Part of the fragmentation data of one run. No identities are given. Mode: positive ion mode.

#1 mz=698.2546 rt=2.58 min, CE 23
[118.844, 29%] [176.059, 33%] [202.220, 35%] [221.085, 60%] [239.095, 55%] [288.183, 31%] [292.798, 28%] [295.103, 100%] [299.062, 38%] [369.123, 89%] [545.561, 29%] [686.441, 26%]

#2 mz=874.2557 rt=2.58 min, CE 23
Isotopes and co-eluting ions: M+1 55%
[94.858, 1%] [193.050, 9%] [197.850, 2%] [208.897, 1%] [219.066, 2%] [237.075, 3%] [281.102, 2%] [429.120, 2%] [462.752, 2%] [496.578, 2%] [599.115, 5%] [600.126, 3%] [707.219, 2%] [769.179, 3%] [813.201, 7%] [857.229, 100%] [858.233, 6%]

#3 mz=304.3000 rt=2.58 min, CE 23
[55.944, 1%] [87.058, 1%] [126.082, 1%] [185.081, 1%] [212.237, 1%] [291.002, 8%] [304.300, 100%]

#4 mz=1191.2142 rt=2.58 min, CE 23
[167.899, 6%] [599.115, 100%] [600.119, 42%] [801.849, 6%] [989.165, 6%] [1071.785, 7%] [1189.016, 5%]

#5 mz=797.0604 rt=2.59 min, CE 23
[90.977, 14%] [94.078, 6%] [102.978, 7%] [220.935, 31%] [286.211, 6%] [324.700, 7%] [599.115, 100%]

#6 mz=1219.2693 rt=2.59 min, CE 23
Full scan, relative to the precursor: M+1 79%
[210.884, 5%] [220.136, 5%] [291.179, 5%] [599.116, 100%] [600.118, 34%] [601.122, 11%] [643.137, 11%] [644.142, 23%] [645.150, 10%] [825.880, 5%] [1210.962, 6%]

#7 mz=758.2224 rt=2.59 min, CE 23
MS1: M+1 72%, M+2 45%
[149.045, 12%] [167.056, 13%] [221.085, 21%] [239.095, 21%] [281.051, 44%] [282.053, 21%] [299.061, 100%] [300.063, 31%] [355.069, 43%] [356.071, 23%] [359.029, 27%] [360.028, 24%] [415.037, 27%] [416.037, 28%] [429.089, 40%] [430.089, 36%] [503.107, 23%] [504.108, 55%]

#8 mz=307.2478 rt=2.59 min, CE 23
[99.873, 51%] [137.959, 51%] [202.089, 100%]

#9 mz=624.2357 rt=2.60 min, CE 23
[66.902, 25%] [190.104, 25%] [193.050, 39%] [212.208, 23%] [221.085, 31%] [239.095, 40%] [271.780, 24%] [295.103, 42%] [373.897, 24%] [580.141, 100%]

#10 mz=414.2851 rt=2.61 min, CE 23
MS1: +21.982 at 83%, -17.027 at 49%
[55.924, 100%] [58.061, 92%] [99.051, 90%] [201.842, 93%] [303.932, 83%] [320.801, 95%]

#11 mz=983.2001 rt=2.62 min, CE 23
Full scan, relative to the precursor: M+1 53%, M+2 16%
[136.964, 4%] [143.933, 3%] [316.042, 3%] [318.956, 4%] [407.074, 33%] [599.115, 100%] [600.120, 8%]

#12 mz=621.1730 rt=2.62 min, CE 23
[149.023, 14%] [193.050, 51%] [237.076, 14%] [577.134, 100%]

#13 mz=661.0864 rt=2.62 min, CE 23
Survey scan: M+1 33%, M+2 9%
[82.945, 2%] [193.050, 1%] [589.063, 1%] [601.120, 1%] [633.091, 1%] [661.086, 100%]

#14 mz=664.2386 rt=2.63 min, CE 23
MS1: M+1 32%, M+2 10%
[134.941, 74%] [519.971, 81%] [577.134, 96%] [621.159, 100%]

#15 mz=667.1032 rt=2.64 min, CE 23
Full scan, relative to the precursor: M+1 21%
[90.977, 26%] [271.336, 4%] [281.261, 3%] [599.116, 100%]

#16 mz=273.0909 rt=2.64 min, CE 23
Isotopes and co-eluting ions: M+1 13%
[135.919, 1%] [273.091, 100%]

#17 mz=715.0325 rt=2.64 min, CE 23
[117.091, 100%] [128.952, 65%] [193.017, 57%] [202.089, 94%] [310.285, 62%] [313.369, 56%] [347.015, 59%] [371.656, 67%] [379.369, 58%] [499.851, 61%] [584.413, 62%] [599.118, 96%]

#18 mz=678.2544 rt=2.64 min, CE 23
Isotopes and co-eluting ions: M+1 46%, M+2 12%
[102.128, 100%] [193.225, 29%] [463.122, 32%] [481.374, 33%]

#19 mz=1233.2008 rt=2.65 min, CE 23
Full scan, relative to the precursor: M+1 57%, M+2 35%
[202.089, 5%] [237.075, 7%] [266.944, 3%] [403.718, 3%] [599.116, 100%] [600.120, 18%] [621.162, 4%] [657.076, 13%] [813.203, 4%]

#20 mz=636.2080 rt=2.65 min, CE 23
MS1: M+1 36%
[125.954, 89%] [209.158, 83%] [256.098, 85%] [327.958, 97%] [379.844, 79%] [434.324, 100%] [619.181, 100%]

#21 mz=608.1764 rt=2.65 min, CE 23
[137.126, 58%] [184.178, 56%] [202.089, 100%] [252.125, 52%] [286.218, 65%] [324.763, 56%] [356.907, 55%] [379.002, 53%]

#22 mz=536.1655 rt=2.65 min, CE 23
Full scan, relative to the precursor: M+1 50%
[61.938, 17%] [78.099, 15%] [85.944, 17%] [123.854, 15%] [202.089, 29%] [264.709, 17%] [281.051, 26%] [299.062, 100%] [415.038, 49%] [503.108, 34%]

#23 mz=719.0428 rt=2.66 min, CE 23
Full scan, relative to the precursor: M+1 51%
[84.905, 1%] [89.884, 1%] [108.045, 1%] [134.119, 1%] [142.939, 10%] [169.019, 1%] [170.805, 1%] [261.918, 1%] [297.970, 1%] [599.116, 100%] [600.119, 2%] [661.087, 4%]

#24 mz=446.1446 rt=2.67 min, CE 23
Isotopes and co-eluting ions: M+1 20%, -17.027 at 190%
[82.982, 92%] [186.082, 97%] [210.099, 100%]

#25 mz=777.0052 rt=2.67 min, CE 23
[138.118, 5%] [200.877, 23%] [419.236, 6%] [428.448, 5%] [435.138, 5%] [467.904, 5%] [494.528, 5%] [494.580, 5%] [599.116, 100%] [630.706, 5%] [712.103, 5%]

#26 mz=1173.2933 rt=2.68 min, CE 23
[143.948, 6%] [187.131, 5%] [202.089, 7%] [224.965, 5%] [599.116, 100%] [600.119, 32%] [965.843, 5%]

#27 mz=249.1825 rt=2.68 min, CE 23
[52.951, 1%] [69.881, 2%] [96.104, 2%] [205.101, 2%] [249.183, 100%]

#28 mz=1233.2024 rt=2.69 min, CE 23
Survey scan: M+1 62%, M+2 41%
[248.782, 5%] [337.985, 6%] [341.994, 4%] [599.116, 100%] [600.119, 37%] [601.122, 10%] [661.088, 16%] [700.318, 5%] [950.264, 5%] [1151.114, 6%]

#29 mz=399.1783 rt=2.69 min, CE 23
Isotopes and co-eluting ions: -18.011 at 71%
[55.994, 2%] [91.912, 2%] [95.010, 2%] [97.112, 2%] [399.178, 100%]

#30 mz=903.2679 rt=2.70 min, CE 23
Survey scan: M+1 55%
[105.994, 21%] [291.096, 23%] [326.822, 29%] [356.652, 20%] [586.084, 22%] [599.116, 100%] [600.123, 24%] [695.813, 23%]

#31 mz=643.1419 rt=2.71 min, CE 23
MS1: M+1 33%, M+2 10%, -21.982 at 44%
[643.142, 100%]

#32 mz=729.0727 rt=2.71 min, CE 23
[84.896, 2%] [130.172, 2%] [143.055, 2%] [230.282, 2%] [358.761, 2%] [418.463, 2%] [441.073, 2%] [599.115, 100%] [600.120, 5%] [635.091, 2%]

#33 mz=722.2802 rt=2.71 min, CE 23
[102.128, 12%] [105.057, 11%] [207.066, 27%] [561.049, 15%] [600.118, 100%] [602.125, 25%] [698.634, 15%]

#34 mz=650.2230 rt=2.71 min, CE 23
[86.896, 75%] [174.950, 79%] [245.805, 78%] [293.823, 76%] [540.661, 69%] [546.791, 93%] [577.114, 100%] [606.747, 81%]

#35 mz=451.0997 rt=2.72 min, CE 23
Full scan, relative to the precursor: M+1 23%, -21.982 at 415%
[158.179, 2%] [259.764, 2%] [421.117, 3%] [451.100, 100%]

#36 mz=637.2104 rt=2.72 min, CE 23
[212.894, 14%] [246.733, 15%] [480.097, 16%] [620.180, 69%] [621.160, 100%]

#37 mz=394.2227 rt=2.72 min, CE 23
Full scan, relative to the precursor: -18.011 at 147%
[104.124, 80%] [225.112, 92%] [242.909, 85%] [252.022, 77%] [276.135, 78%] [319.217, 100%]

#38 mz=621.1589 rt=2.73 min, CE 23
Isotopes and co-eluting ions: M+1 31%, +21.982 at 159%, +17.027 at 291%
[149.023, 2%] [193.049, 7%] [237.076, 2%] [577.134, 13%] [621.159, 100%]

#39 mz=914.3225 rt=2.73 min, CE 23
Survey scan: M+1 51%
[102.128, 100%] [200.081, 3%] [481.342, 4%] [508.675, 3%] [599.117, 17%] [600.121, 6%] [648.121, 4%]

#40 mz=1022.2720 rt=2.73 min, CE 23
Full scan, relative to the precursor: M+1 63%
[131.876, 2%] [193.049, 12%] [237.076, 3%] [238.882, 2%] [370.957, 2%] [385.092, 9%] [429.117, 10%] [534.523, 2%] [599.115, 17%] [600.120, 7%] [649.219, 2%] [840.337, 2%] [941.677, 2%] [961.217, 2%] [1005.244, 100%] [1006.249, 6%]

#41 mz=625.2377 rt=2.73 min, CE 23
[76.914, 79%] [127.102, 100%] [557.616, 85%]

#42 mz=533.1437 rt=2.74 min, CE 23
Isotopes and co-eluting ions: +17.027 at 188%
[149.023, 18%] [175.075, 41%] [533.145, 100%]

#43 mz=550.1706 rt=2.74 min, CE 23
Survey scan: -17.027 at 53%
[134.069, 26%] [156.084, 29%] [389.399, 28%] [533.144, 100%]

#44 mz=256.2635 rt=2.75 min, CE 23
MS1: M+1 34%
[256.263, 100%]

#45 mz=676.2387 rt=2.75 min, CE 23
[117.091, 100%] [173.188, 32%] [175.132, 36%] [341.179, 33%] [545.706, 37%]

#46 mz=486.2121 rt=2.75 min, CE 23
[58.669, 75%] [58.772, 78%] [58.787, 86%] [60.482, 98%] [67.737, 100%] [76.159, 78%] [76.734, 97%] [147.924, 78%] [165.002, 85%] [184.467, 94%] [185.833, 79%]

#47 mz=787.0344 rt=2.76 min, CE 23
[149.023, 1%] [193.050, 37%] [194.053, 6%] [210.906, 2%] [385.092, 5%] [386.095, 1%] [599.116, 8%] [769.176, 74%] [770.179, 100%] [771.183, 2%]

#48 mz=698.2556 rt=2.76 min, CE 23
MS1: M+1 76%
[73.887, 35%] [75.971, 28%] [133.144, 27%] [167.055, 30%] [221.085, 74%] [225.044, 40%] [239.095, 64%] [295.104, 78%] [343.269, 36%] [369.122, 100%] [385.790, 30%] [443.657, 35%] [472.118, 31%] [522.221, 28%] [652.888, 40%]

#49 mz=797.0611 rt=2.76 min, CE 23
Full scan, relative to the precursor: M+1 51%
[90.977, 14%] [165.929, 8%] [188.825, 9%] [209.178, 9%] [210.820, 9%] [220.935, 35%] [220.999, 11%] [361.787, 10%] [417.134, 9%] [450.470, 11%] [567.446, 10%] [599.116, 100%] [600.118, 17%]

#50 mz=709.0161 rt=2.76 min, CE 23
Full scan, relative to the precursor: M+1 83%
[258.148, 3%] [376.380, 4%] [379.134, 3%] [381.257, 4%] [391.461, 4%] [442.542, 4%] [541.442, 4%] [599.115, 100%] [651.056, 8%] [703.063, 4%] [709.015, 35%]

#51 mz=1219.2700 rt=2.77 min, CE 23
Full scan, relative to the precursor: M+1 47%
[149.072, 4%] [152.952, 5%] [246.804, 6%] [269.936, 5%] [369.888, 6%] [391.753, 5%] [393.196, 5%] [599.115, 100%] [600.120, 26%] [601.122, 13%] [643.142, 60%] [677.346, 5%] [723.832, 5%] [800.712, 6%] [922.863, 5%] [1069.820, 5%] [1180.700, 5%]

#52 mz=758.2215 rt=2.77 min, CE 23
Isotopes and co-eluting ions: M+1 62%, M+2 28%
[149.045, 15%] [160.812, 4%] [167.056, 5%] [221.085, 13%] [225.044, 8%] [239.095, 15%] [281.051, 36%] [295.104, 6%] [295.777, 4%] [299.062, 100%] [341.019, 8%] [355.070, 45%] [359.029, 32%] [369.125, 5%] [415.037, 47%] [429.089, 64%] [475.004, 4%] [503.107, 62%]

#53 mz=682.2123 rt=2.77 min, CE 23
[79.083, 20%] [124.037, 22%] [196.021, 21%] [218.207, 19%] [245.722, 22%] [277.042, 23%] [345.779, 22%] [420.832, 23%] [491.027, 21%] [665.185, 100%]

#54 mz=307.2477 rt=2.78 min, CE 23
[56.087, 76%] [64.919, 87%] [80.987, 83%] [105.927, 94%] [152.094, 87%] [184.217, 100%] [210.082, 96%] [291.812, 76%] [297.748, 83%]

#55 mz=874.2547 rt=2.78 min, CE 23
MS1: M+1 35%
[166.177, 3%] [193.050, 12%] [281.101, 6%] [385.091, 4%] [456.862, 3%] [599.116, 12%] [600.117, 5%] [603.929, 3%] [769.179, 4%] [813.200, 5%] [857.229, 100%]

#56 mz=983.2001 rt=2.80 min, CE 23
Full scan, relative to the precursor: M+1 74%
[136.997, 7%] [143.121, 8%] [223.027, 7%] [407.074, 23%] [599.116, 100%] [600.119, 27%] [829.770, 7%]

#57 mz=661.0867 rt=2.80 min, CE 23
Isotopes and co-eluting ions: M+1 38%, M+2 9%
[82.945, 1%] [365.329, 1%] [601.124, 1%] [630.287, 1%] [633.092, 1%] [661.086, 100%]

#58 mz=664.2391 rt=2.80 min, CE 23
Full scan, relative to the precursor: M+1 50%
[193.050, 89%] [540.048, 99%] [577.135, 100%] [577.875, 83%]

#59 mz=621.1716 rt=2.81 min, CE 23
[149.023, 15%] [193.049, 59%] [237.076, 11%] [577.133, 100%]

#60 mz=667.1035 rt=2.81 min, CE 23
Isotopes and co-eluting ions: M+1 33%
[90.977, 27%] [160.984, 4%] [178.075, 4%] [203.082, 7%] [211.767, 4%] [216.151, 3%] [251.281, 4%] [265.025, 4%] [599.115, 100%]

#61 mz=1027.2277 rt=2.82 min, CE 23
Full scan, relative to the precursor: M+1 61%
[173.889, 1%] [183.033, 1%] [202.078, 10%] [211.864, 1%] [226.255, 1%] [599.116, 16%] [600.121, 5%] [657.632, 1%] [1027.228, 100%]

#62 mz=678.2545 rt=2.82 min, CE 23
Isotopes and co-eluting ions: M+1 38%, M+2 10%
[102.128, 32%] [118.899, 12%] [129.013, 14%] [181.997, 14%] [202.078, 100%] [203.086, 20%] [438.285, 15%] [569.323, 14%]

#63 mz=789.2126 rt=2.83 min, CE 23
[82.945, 5%] [117.091, 4%] [125.078, 4%] [193.049, 15%] [194.053, 8%] [201.075, 4%] [212.903, 5%] [541.174, 4%] [599.116, 17%] [600.121, 5%] [606.171, 4%] [771.187, 11%] [772.184, 100%]

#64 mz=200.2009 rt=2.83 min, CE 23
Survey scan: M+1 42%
[81.939, 1%] [102.091, 1%] [131.004, 1%] [185.097, 1%] [200.201, 100%]

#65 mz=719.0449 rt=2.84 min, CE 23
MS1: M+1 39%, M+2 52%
[76.074, 1%] [142.026, 2%] [142.939, 15%] [202.078, 11%] [203.083, 2%] [256.231, 1%] [489.925, 2%] [520.846, 2%] [599.116, 100%] [600.121, 3%] [671.433, 2%] [705.022, 2%] [719.050, 3%]

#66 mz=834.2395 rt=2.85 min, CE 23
[202.077, 100%] [203.085, 22%] [225.819, 15%] [237.832, 15%] [239.095, 17%] [355.070, 69%] [356.072, 57%] [357.067, 45%] [373.080, 17%] [431.088, 22%] [504.587, 15%] [599.118, 39%] [661.090, 15%] [699.768, 16%] [733.277, 16%] [742.401, 16%] [817.217, 73%] [832.082, 17%]

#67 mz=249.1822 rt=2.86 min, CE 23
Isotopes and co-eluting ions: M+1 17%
[193.122, 2%] [202.078, 15%] [249.183, 100%]

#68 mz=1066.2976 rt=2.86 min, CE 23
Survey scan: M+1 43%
[193.049, 8%] [202.078, 25%] [310.224, 4%] [317.111, 4%] [380.244, 4%] [385.095, 5%] [393.298, 4%] [429.117, 8%] [476.151, 4%] [599.117, 57%] [600.121, 18%] [601.121, 4%] [637.676, 4%] [764.761, 4%] [787.304, 4%] [1005.238, 5%] [1049.271, 100%] [1050.286, 4%]

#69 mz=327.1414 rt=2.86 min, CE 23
[50.042, 2%] [105.070, 2%] [166.028, 2%] [228.022, 2%] [240.142, 2%] [327.142, 100%]

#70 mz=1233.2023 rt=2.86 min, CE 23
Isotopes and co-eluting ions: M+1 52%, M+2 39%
[202.078, 32%] [203.083, 4%] [299.876, 4%] [310.212, 5%] [459.205, 4%] [543.861, 4%] [559.065, 4%] [599.116, 100%] [600.117, 23%] [601.123, 5%] [625.904, 4%] [634.412, 4%] [657.073, 6%] [719.380, 4%] [1178.093, 4%]

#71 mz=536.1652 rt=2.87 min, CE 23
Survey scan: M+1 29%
[202.078, 100%] [203.083, 13%] [223.064, 14%] [268.278, 13%] [281.051, 14%] [299.062, 86%] [367.121, 13%] [415.037, 26%] [503.107, 26%]

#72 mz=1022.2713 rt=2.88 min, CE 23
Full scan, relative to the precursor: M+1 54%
[137.142, 3%] [193.050, 12%] [194.054, 4%] [202.078, 17%] [336.016, 3%] [385.093, 8%] [386.094, 4%] [429.118, 5%] [430.123, 6%] [515.284, 4%] [599.115, 33%] [600.118, 9%] [615.115, 3%] [691.491, 3%] [787.782, 3%] [866.813, 3%] [1006.247, 14%] [1007.252, 100%]

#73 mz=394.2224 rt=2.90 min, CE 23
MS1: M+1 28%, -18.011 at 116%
[93.027, 18%] [202.078, 100%] [336.829, 21%]

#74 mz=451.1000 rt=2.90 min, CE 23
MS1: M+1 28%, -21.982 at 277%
[89.060, 4%] [202.078, 16%] [361.228, 3%] [400.793, 3%] [451.100, 100%]

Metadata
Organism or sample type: Homo sapiens
MS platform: Thermo Orbitrap Exploris 240
Preparation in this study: Cells washed with PBS, scraped in cold 50% methanol, lipids extracted twice with chloroform, dried, resuspended in methanol:chloroform:isopropanol 1:1:1; reverse-phase C18 UHPLC, Orbitrap Exploris 240, positive mode, full scan with dd-MS2.
Study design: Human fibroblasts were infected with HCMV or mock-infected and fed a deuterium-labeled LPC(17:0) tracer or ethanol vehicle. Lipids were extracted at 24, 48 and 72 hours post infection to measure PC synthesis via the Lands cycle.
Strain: HFF-hTERT fibroblasts
Material: cultured fibroblast cells
Treatment: HCMV infection (TB40/E-GFP)
Time: 48 hours post infection
Data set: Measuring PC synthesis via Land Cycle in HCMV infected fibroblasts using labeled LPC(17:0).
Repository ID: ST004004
